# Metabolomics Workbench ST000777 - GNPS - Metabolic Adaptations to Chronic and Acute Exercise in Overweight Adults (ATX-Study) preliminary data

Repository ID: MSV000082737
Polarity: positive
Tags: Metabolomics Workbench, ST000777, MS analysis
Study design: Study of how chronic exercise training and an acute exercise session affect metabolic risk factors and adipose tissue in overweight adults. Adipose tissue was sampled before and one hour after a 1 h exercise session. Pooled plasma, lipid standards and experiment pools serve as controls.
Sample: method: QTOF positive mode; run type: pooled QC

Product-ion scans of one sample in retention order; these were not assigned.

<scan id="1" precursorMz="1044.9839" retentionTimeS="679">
<MZ>1044.9811 102.1285 853.8556 788.7484 88.1147 788.7888 100.1131 760.7672 760.7282 601.5032</MZ>
<rel>100 6 4 2 2 2 1 1 1 1</rel>
</scan>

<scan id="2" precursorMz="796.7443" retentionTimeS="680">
<MZ>796.7362 523.4700 551.5022 496.4573 551.4661 579.5222 495.4543 497.4479</MZ>
<rel>100 78 39 4 3 3 3 3</rel>
</scan>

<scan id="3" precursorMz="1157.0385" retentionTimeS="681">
<MZ>1157.0348 883.7698 601.5146 857.7529 603.5319 577.5156 575.4978 855.7395 599.5027 605.5445</MZ>
<rel>100 32 31 17 15 15 10 6 5 4</rel>
</scan>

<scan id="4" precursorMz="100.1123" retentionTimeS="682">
<MZ>100.1141 55.0576 83.0875 58.0673</MZ>
<rel>100 85 83 7</rel>
</scan>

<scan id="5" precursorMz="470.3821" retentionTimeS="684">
<MZ>470.3803 88.1134 385.1767 289.9406 383.2111 102.1259 116.1438 140.9649 453.3038</MZ>
<rel>100 79 19 17 14 13 8 6 5</rel>
</scan>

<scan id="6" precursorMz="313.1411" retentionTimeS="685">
<MZ>149.0240 91.0560 205.0885 269.0348 105.0277 240.1580 205.0740</MZ>
<rel>100 73 33 19 16 12 11</rel>
</scan>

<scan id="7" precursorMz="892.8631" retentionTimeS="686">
<MZ>892.8561 593.5850 619.5997 591.5656 621.6162 875.8388 647.6310 605.5443 577.5165 563.5355</MZ>
<rel>100 82 47 25 18 14 14 14 8 5</rel>
</scan>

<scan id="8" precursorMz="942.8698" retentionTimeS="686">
<MZ>942.8584 601.5218 603.5359 659.5839 685.6159 657.5794 882.7617 575.5095 573.4821 629.5540</MZ>
<rel>100 28 5 5 4 4 3 3 2 2</rel>
</scan>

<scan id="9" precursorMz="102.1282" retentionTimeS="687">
<MZ>102.1294 60.0847 60.0476 58.0684 74.0985</MZ>
<rel>100 41 22 8 5</rel>
</scan>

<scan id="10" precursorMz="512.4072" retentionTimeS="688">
<MZ>512.4086 495.3934 177.1055 89.0638 88.1151 327.2167</MZ>
<rel>100 15 13 9 6 3</rel>
</scan>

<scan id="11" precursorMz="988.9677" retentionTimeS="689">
<MZ>689.6407 603.5325 687.6266 661.6108 631.5643 605.5480 715.6577 971.8923 577.5176 659.5958</MZ>
<rel>100 59 14 12 11 11 7 5 5 5</rel>
</scan>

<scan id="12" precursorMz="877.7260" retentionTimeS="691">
<MZ>578.5204 604.5363 577.5157 603.5292 576.5051 579.5298 575.5015 860.7730</MZ>
<rel>100 71 54 37 9 7 6 4</rel>
</scan>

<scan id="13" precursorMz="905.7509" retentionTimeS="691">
<MZ>905.7512 606.5457 604.5345 605.5446 603.5305 578.5223 632.5618 623.4976 888.7989 607.5671</MZ>
<rel>100 24 16 14 7 2 2 2 2 1</rel>
</scan>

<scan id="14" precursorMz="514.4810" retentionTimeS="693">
<MZ>88.1144 413.2635 514.4796 102.1294 497.3966 116.1433 329.2043</MZ>
<rel>100 73 33 17 11 10 7</rel>
</scan>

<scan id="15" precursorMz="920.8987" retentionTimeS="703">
<MZ>621.6158 647.6282 649.6453 903.8667 577.5192 675.6654 591.5697 563.5416 549.4808 619.5928</MZ>
<rel>100 90 21 16 16 15 7 7 6 5</rel>
</scan>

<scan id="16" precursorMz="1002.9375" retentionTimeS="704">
<MZ>1002.9357 703.6537 603.5313 705.6681 701.6400 575.4971 729.6688 589.5242 985.9186 617.5457</MZ>
<rel>100 30 20 9 6 3 2 2 2 2</rel>
</scan>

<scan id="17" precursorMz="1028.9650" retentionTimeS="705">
<MZ>731.6852 729.6705 601.5177 629.5411 701.6430 1011.9386 703.6569 715.6573 615.5410 603.5237</MZ>
<rel>100 92 72 17 11 8 7 6 5 5</rel>
</scan>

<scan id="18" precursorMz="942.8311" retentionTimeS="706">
<MZ>942.8373 857.7440 882.7595 88.1135 884.7811 59.0632 645.5567 603.5333 882.7071 925.5834</MZ>
<rel>100 12 6 4 3 2 1 1 1 1</rel>
</scan>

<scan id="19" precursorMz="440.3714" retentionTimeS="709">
<MZ>102.1287 88.1140 423.2430 180.9796 339.2060 255.1242 339.1578 198.9898 256.9651 423.3965</MZ>
<rel>100 84 40 33 21 21 18 18 18 16</rel>
</scan>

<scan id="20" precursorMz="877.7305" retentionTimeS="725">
<MZ>578.5209 604.5354 577.5154 603.5323 576.5055 580.5341 575.5014 579.5273 860.7793</MZ>
<rel>100 72 65 34 7 5 4 4 4</rel>
</scan>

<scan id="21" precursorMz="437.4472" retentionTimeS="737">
<MZ>437.4483 88.1138 377.1950 392.2864 256.9637 377.2433 149.0223 336.1879 150.0269 377.1196</MZ>
<rel>100 86 65 38 28 27 26 12 9 8</rel>
</scan>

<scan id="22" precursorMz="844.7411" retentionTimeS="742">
<MZ>844.7331 547.4684 573.4865 827.6904 599.4981 545.4557 549.4836 601.5157 571.4717 351.1326</MZ>
<rel>100 19 10 9 8 6 4 2 2 1</rel>
</scan>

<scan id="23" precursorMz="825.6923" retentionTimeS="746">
<MZ>825.6911 552.5049 551.5011 524.4747 580.5328 523.4705 579.5330 752.7256</MZ>
<rel>100 21 13 3 3 2 2 2</rel>
</scan>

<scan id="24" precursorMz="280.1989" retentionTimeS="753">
<MZ>98.9765 159.0322 160.0365 158.9967 280.2012 160.0002 149.0229 150.0283 220.0572 202.0493</MZ>
<rel>100 50 47 39 36 33 33 33 30 29</rel>
</scan>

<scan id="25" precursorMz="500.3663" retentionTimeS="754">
<MZ>374.9645 102.1287 465.2771 357.1562 192.9802 440.0871 483.3596 88.1126 371.2259 315.1800</MZ>
<rel>100 71 42 35 33 32 28 28 25 23</rel>
</scan>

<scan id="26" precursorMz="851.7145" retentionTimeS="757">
<MZ>851.7056 578.5199 577.5178 552.5056 551.5007 550.4902 549.4857 606.5502</MZ>
<rel>100 38 20 17 10 3 2 2</rel>
</scan>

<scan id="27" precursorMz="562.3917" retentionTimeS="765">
<MZ>88.1133 504.1806 102.1291 414.2791</MZ>
<rel>100 15 13 7</rel>
</scan>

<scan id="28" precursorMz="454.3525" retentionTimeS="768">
<MZ>413.2650 454.3513 88.1135 102.1279 263.0197 237.0096</MZ>
<rel>100 43 27 7 5 5</rel>
</scan>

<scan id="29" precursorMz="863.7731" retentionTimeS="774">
<MZ>863.7762 564.5044 590.5192 563.4988 576.5069 604.5347 589.5129 578.5189 577.5140 846.7228</MZ>
<rel>100 11 7 6 4 3 3 2 2 2</rel>
</scan>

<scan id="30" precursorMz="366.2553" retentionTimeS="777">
<MZ>279.0933 88.1137 366.2553 201.0475</MZ>
<rel>100 47 20 11</rel>
</scan>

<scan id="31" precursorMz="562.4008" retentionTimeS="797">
<MZ>562.3976 88.1134 504.1914 502.0940 414.2833 102.1222</MZ>
<rel>100 14 4 3 2 1</rel>
</scan>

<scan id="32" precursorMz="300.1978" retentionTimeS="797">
<MZ>283.1736 300.2020 240.0113 89.0607 177.1115 88.1145 133.0906 180.9809 265.1792 240.0313</MZ>
<rel>100 67 16 16 10 9 8 8 6 6</rel>
</scan>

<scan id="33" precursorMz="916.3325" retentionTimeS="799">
<MZ>916.3353 611.8784 612.8837 613.8902 610.8658</MZ>
<rel>100 36 35 13 3</rel>
</scan>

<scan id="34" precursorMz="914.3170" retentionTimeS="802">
<MZ>914.3203 610.8725 609.8651 829.7198 611.8726 612.8870 613.8925 608.8607 831.7373</MZ>
<rel>100 22 22 18 16 9 4 3 1</rel>
</scan>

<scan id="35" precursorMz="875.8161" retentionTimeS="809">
<MZ>576.5062 602.5206 578.5215 575.5029 601.5185 577.5192 604.5364 858.7596 603.5330</MZ>
<rel>100 85 67 54 40 39 19 17 9</rel>
</scan>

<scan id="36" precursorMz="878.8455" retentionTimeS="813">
<MZ>605.5482 577.5170 579.5320 578.5214 604.5355</MZ>
<rel>100 98 89 11 6</rel>
</scan>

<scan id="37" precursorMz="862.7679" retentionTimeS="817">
<MZ>862.7770 563.5011 589.5164 603.5333 575.5034 577.5191 565.5150 802.4887 715.4428 591.5472</MZ>
<rel>100 32 12 9 7 7 5 5 5 4</rel>
</scan>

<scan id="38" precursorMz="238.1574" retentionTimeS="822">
<MZ>238.1547 88.1135 196.1084 196.1436 221.0946 73.0298 112.0499 175.0891 154.0985 84.0822</MZ>
<rel>100 55 46 41 24 23 21 13 12 9</rel>
</scan>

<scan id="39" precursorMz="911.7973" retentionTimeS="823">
<MZ>911.7927 853.7220 826.6755 818.5071 826.7006 594.2672 629.5451 851.7098 832.5403 851.6612</MZ>
<rel>100 4 3 3 2 2 2 1 1 1</rel>
</scan>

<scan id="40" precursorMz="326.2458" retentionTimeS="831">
<MZ>326.2462 88.1138 265.9565 309.2257 73.0299 265.9828 107.9675 87.0457 309.2042 265.9948</MZ>
<rel>100 94 25 12 11 10 9 7 6 6</rel>
</scan>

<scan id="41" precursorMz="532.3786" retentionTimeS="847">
<MZ>515.4119 532.3833 329.2145 143.0161 515.3577</MZ>
<rel>100 69 19 15 12</rel>
</scan>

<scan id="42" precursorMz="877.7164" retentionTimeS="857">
<MZ>877.7264 578.5198 604.5354 577.5163 603.5309 576.5111 860.7764 580.5340</MZ>
<rel>100 68 46 41 23 5 4 3</rel>
</scan>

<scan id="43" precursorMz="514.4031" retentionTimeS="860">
<MZ>514.4094 88.1137 413.2705 371.1551</MZ>
<rel>100 30 21 5</rel>
</scan>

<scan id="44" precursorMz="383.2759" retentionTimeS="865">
<MZ>322.9826 339.0055 271.1551 88.1133 262.9122 323.2232 262.9799 121.0595 222.9123 301.1429</MZ>
<rel>100 95 42 39 34 32 27 26 24 23</rel>
</scan>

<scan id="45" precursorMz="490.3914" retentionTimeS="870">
<MZ>490.3879 100.1134 83.0868 391.2815 88.1135</MZ>
<rel>100 41 4 4 3</rel>
</scan>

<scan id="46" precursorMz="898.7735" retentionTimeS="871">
<MZ>898.7670 601.5165 599.4946 881.7513 603.5345 577.5170</MZ>
<rel>100 17 12 6 2 1</rel>
</scan>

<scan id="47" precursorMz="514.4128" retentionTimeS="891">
<MZ>514.4081 88.1138 413.2624 371.1768 102.1306</MZ>
<rel>100 29 18 3 2</rel>
</scan>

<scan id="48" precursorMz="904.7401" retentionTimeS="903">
<MZ>904.7407 605.5461 603.5317 604.5357 631.5593 602.5163 606.5574 607.5559 887.7899</MZ>
<rel>100 73 41 27 6 5 4 4 3</rel>
</scan>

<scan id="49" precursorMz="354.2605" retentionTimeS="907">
<MZ>354.2575 88.1138 207.1007 337.1575 225.1173 319.2272 337.2098 294.0145 107.9676 87.0457</MZ>
<rel>100 44 7 6 6 5 5 4 3 3</rel>
</scan>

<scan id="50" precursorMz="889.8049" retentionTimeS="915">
<MZ>889.7933 590.5172 602.5164 589.5187 604.5372 592.5402 591.5320 601.5220 59.0602 604.5490</MZ>
<rel>100 7 5 4 4 4 2 1 1 1</rel>
</scan>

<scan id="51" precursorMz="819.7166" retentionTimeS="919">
<MZ>819.7241 429.2436 521.4525 522.4590 602.5172 574.4979 520.4448 759.4626 576.5031 546.4609</MZ>
<rel>100 34 12 11 10 9 9 7 6 5</rel>
</scan>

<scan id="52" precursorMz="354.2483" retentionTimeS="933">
<MZ>88.1139 207.1017 337.2159 186.9952 252.1659 135.0822 117.0208 293.9606 319.2628 312.1931</MZ>
<rel>100 17 13 9 9 9 9 8 7 7</rel>
</scan>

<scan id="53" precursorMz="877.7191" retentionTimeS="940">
<MZ>877.7259 578.5209 604.5361 577.5168 603.5317 860.7773 576.5062</MZ>
<rel>100 73 44 43 25 4 4</rel>
</scan>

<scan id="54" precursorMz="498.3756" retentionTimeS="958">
<MZ>498.3768 413.2675 372.9716 88.1144 481.3636 438.1901 416.2879 438.0689 442.2198 481.2831</MZ>
<rel>100 62 40 25 11 9 9 8 8 6</rel>
</scan>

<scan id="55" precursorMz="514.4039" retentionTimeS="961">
<MZ>514.4080 88.1136 413.2584 371.1571 329.2059 133.0880</MZ>
<rel>100 30 14 10 3 1</rel>
</scan>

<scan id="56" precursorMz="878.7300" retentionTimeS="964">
<MZ>878.7256 579.5261 605.5441 578.5204 577.5170 604.5360 603.5309 861.7825</MZ>
<rel>100 29 27 23 19 13 4 1</rel>
</scan>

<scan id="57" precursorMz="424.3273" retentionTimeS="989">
<MZ>339.1541 239.1479 88.1143 259.9742 407.3370 366.1084 407.3148 364.0333 337.2157 102.1337</MZ>
<rel>100 79 47 42 35 21 13 12 12 11</rel>
</scan>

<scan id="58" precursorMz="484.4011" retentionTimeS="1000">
<MZ>102.1290 88.1139 259.9767</MZ>
<rel>100 80 74</rel>
</scan>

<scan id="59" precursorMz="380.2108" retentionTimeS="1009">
<MZ>102.1289 279.0924 259.9404 319.9332 320.0019 319.8763 88.1126 301.8825 319.8951 363.3036</MZ>
<rel>100 86 72 25 18 16 15 8 7 6</rel>
</scan>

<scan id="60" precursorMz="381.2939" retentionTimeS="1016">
<MZ>381.2978 260.9585 320.9520 280.0943 102.1296 88.1124 320.9304 321.0164 320.9880 103.1306</MZ>
<rel>100 63 17 12 11 11 9 7 6 5</rel>
</scan>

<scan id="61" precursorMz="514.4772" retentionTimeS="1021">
<MZ>88.1134 514.4780 413.2667 454.2088 329.2107</MZ>
<rel>100 57 49 6 5</rel>
</scan>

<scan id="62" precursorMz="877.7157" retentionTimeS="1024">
<MZ>877.7236 578.5198 577.5169 604.5342 603.5300 576.5042 860.7717 575.4945</MZ>
<rel>100 65 43 42 26 6 4 3</rel>
</scan>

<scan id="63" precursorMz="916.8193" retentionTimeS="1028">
<MZ>916.8124 881.5589 617.5469 603.5345 88.1150 59.0633 821.4606 821.4877 851.5160</MZ>
<rel>100 8 4 3 2 2 2 1 1</rel>
</scan>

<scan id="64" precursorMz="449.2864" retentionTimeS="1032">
<MZ>449.2878 59.0632 388.9279 389.0800 386.9816 284.9734 352.9488 361.0292 300.9992 284.9557</MZ>
<rel>100 23 3 3 3 3 2 2 2 2</rel>
</scan>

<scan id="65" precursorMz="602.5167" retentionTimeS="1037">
<MZ>602.5145 88.1141 212.1184 525.2335 417.2585 537.2438</MZ>
<rel>100 42 14 10 4 4</rel>
</scan>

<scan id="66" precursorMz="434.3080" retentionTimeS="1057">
<MZ>434.3081 356.9389 88.1145 373.9644 296.9150 356.9745 286.8985 374.0025 346.0672 102.1279</MZ>
<rel>100 77 51 50 32 20 18 17 15 15</rel>
</scan>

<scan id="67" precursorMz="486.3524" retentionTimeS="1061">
<MZ>486.3523 88.1132 102.1279 105.0295 269.1069</MZ>
<rel>100 28 3 2 1</rel>
</scan>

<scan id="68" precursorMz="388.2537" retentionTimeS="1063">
<MZ>388.2553 371.2268 371.3138 327.9000 327.9547 177.1129 327.9225 147.0714 328.0932 327.9883</MZ>
<rel>100 48 30 19 10 9 9 8 7 6</rel>
</scan>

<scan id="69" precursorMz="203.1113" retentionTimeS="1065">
<MZ>143.0554 82.9992 203.1115 101.0103 143.0193 101.9500 161.9780</MZ>
<rel>100 81 39 37 18 5 4</rel>
</scan>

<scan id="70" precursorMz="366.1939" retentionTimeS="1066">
<MZ>279.0934 88.1138 296.9185 331.9521 201.0444 280.9337 348.9652 324.1882</MZ>
<rel>100 28 17 16 8 6 6 4</rel>
</scan>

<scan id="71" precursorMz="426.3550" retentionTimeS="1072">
<MZ>426.3580 88.1139 100.1132 409.2749 102.1318</MZ>
<rel>100 52 19 3 2</rel>
</scan>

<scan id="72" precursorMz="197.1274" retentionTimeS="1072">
<MZ>155.0805 197.1310 113.0345 136.9231 56.9696</MZ>
<rel>100 53 40 6 4</rel>
</scan>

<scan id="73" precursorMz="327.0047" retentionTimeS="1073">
<MZ>327.0060 250.9989 98.9867 174.9965 310.1699 215.0205 111.0468 146.9151</MZ>
<rel>100 58 51 32 11 7 7 4</rel>
</scan>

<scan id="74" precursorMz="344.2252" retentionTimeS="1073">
<MZ>327.0753 327.0079 98.9856 250.9993 174.9918 327.1996 233.0397 344.2303 215.0248 153.0703</MZ>
<rel>100 49 23 20 20 11 9 7 7 5</rel>
</scan>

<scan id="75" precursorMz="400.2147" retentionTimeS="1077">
<MZ>400.2163 383.2796 271.1536 88.1139 327.1992 339.9758 355.1959 121.0659 165.0893 133.0885</MZ>
<rel>100 74 52 25 11 8 6 5 4 4</rel>
</scan>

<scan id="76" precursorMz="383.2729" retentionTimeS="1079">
<MZ>322.9899 130.9330 172.9809 218.9165 322.9645 172.9428 339.0040 174.9242 202.9670 280.9744</MZ>
<rel>100 70 56 50 50 46 45 39 31 28</rel>
</scan>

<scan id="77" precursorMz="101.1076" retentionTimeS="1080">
<MZ>101.1098 59.0628 84.0932 56.0610 55.0610 55.0541 60.0489</MZ>
<rel>100 38 26 17 15 14 3</rel>
</scan>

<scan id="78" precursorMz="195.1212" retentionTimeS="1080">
<MZ>195.1196 98.9739</MZ>
<rel>100 25</rel>
</scan>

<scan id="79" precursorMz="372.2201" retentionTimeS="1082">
<MZ>355.1124 355.1956 327.2103 327.1883 89.0582 133.0888 73.0310 327.0043 221.1297 152.0642</MZ>
<rel>100 33 17 15 14 10 10 8 7 6</rel>
</scan>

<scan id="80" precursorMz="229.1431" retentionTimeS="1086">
<MZ>211.1389 187.1402 127.0821 127.9537 170.9614 141.1049 84.0786 212.1325 211.0921 59.0632</MZ>
<rel>100 72 63 59 51 47 42 38 38 38</rel>
</scan>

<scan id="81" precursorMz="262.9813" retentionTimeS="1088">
<MZ>262.9783 143.0559 203.1105 203.0757 104.9944 143.0185 101.0087 83.0012</MZ>
<rel>100 93 71 71 64 36 32 15</rel>
</scan>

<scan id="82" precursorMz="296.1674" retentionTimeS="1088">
<MZ>296.1648 279.1467 240.0813 133.0849 279.1922 149.0199 254.1320 131.0735 103.0411 177.1092</MZ>
<rel>100 38 14 7 6 6 6 6 5 5</rel>
</scan>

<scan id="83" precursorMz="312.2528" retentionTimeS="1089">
<MZ>312.2512 183.1010 239.1467 267.1403 73.0324 295.1311 295.2206 295.1966 133.0884 121.0662</MZ>
<rel>100 87 63 35 28 24 19 18 14 12</rel>
</scan>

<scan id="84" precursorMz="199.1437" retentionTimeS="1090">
<MZ>199.1407 157.9735 98.9613 116.9489 115.0512 98.9777 93.0670 129.1006 113.9863 157.1020</MZ>
<rel>100 73 34 22 22 21 12 10 10 8</rel>
</scan>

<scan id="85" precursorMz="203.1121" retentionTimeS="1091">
<MZ>143.0556 82.9989 101.0098 203.1158 143.0217 161.0629</MZ>
<rel>100 74 72 11 9 6</rel>
</scan>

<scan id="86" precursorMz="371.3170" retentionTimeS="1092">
<MZ>59.0621 310.9968 284.1612 310.9595 354.1998 311.0616 213.0970 129.0605 284.1938 241.1714</MZ>
<rel>100 68 52 48 29 27 17 13 13 12</rel>
</scan>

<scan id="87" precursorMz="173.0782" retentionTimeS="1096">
<MZ>173.0766 112.9189 154.9292</MZ>
<rel>100 27 3</rel>
</scan>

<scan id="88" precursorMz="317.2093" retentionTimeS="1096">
<MZ>256.9637 317.2115 98.9757 196.9168 214.9546 196.9785</MZ>
<rel>100 15 9 5 4 4</rel>
</scan>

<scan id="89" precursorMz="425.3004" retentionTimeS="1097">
<MZ>172.9804 364.9727 215.0298 320.9316 260.9538 216.9734 304.9157 304.9526 304.9699 214.9904</MZ>
<rel>100 65 48 26 24 20 19 19 17 16</rel>
</scan>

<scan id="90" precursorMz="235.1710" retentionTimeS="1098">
<MZ>235.1736 86.0964 179.1032 57.0716 207.1354 114.9474 98.9765 216.9496</MZ>
<rel>100 12 9 7 7 7 6 5</rel>
</scan>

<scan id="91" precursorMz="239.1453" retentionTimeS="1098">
<MZ>197.0930 127.0520 194.9355 180.9729 77.0413 194.9266 170.0791 163.0717 117.0833 133.0872</MZ>
<rel>100 71 44 42 41 29 27 27 23 12</rel>
</scan>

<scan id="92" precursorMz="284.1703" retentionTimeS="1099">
<MZ>239.1466 267.1422 284.1709 133.0880 195.1257 73.0316 89.0617 88.1151 151.0969 177.1109</MZ>
<rel>100 72 50 31 15 15 9 8 8 7</rel>
</scan>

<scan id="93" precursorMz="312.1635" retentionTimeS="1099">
<MZ>312.1660 239.1501 183.0995 267.1500 121.0690 89.0618 295.2108 73.0281 127.0815 252.1388</MZ>
<rel>100 56 53 21 12 12 11 9 5 5</rel>
</scan>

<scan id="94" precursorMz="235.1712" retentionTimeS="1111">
<MZ>235.1689 216.9529 179.1124 156.0795 86.0972 114.9501 98.9742 175.8754 175.0066 176.8791</MZ>
<rel>100 10 8 8 7 4 4 4 4 2</rel>
</scan>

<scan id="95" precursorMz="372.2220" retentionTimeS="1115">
<MZ>372.2206 355.1141 355.1967 177.1092 327.2083 133.0885 327.1905 73.0310 355.1526</MZ>
<rel>100 78 52 21 20 16 11 8 7</rel>
</scan>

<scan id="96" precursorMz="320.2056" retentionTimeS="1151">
<MZ>200.0606 102.1273 98.9780 215.9591 140.0016 159.0291 200.9731 88.1144 259.9438 260.0143</MZ>
<rel>100 47 44 20 15 14 13 11 7 7</rel>
</scan>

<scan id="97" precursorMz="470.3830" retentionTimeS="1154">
<MZ>470.3831 88.1124 349.9662 243.9827 201.9294</MZ>
<rel>100 14 6 3 1</rel>
</scan>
